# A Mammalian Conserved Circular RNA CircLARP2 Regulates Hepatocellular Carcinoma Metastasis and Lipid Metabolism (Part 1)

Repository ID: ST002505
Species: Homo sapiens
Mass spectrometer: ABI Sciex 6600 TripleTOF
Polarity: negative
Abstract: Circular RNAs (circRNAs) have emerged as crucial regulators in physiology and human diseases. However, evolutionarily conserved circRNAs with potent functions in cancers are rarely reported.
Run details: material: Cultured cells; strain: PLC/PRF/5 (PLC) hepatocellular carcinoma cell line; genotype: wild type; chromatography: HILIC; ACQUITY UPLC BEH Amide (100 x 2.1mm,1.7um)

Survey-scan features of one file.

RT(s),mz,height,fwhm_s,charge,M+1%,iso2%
336,365.114,4.4e3,5,-,-,-
336,671.225,2.8e3,5,1,26,-
336,263.073,2.4e3,6,-,-,-
336,234.049,2.2e3,5,-,-,-
336,517.106,1.8e3,4,-,-,-
336,416.121,1.4e3,4,-,-,-
336,121.031,1.2e3,9,-,-,-
336,824.272,1.2e3,5,-,-,-
336,349.114,9.2e2,7,-,-,-
336,600.170,8.5e2,6,-,-,-
336,858.418,6.6e3,5,1,52,20
336,742.266,6.4e3,5,1,24,-
336,302.096,4.9e3,5,-,-,-
336,112.051,3.2e3,6,-,-,-
336,518.166,3.2e3,5,-,-,-
336,282.229,2.6e3,4,-,-,-
336,452.133,1.6e3,5,-,-,-
336,301.088,1.3e3,7,-,-,-
336,758.239,1.2e3,4,-,-,-
336,605.189,1.1e3,4,-,-,-
336,194.053,1.0e3,6,-,-,-
336,294.068,9.3e2,5,-,-,-
336,1048.372,9.2e2,3,1,43,-
337,858.424,6.0e3,7,1,57,22
337,895.318,1.8e3,5,-,-,-
337,248.970,1.2e3,7,-,-,-
337,97.030,1.0e3,5,-,-,-
337,629.191,1.0e3,3,-,-,-
337,726.380,9.5e2,6,-,-,-
337,116.069,9.1e2,7,-,-,-
338,299.084,6.6e3,7,-,-,-
338,305.092,3.4e3,5,-,-,-
338,188.020,3.3e3,4,-,-,-
338,247.095,1.7e3,5,-,-,-
338,256.057,1.5e3,5,-,-,-
338,519.183,1.2e3,3,-,-,-
338,215.039,5.3e3,9,-,-,-
338,345.081,3.4e3,8,-,-,-
338,184.022,2.9e3,9,-,-,-
338,458.149,2.7e3,5,-,-,-
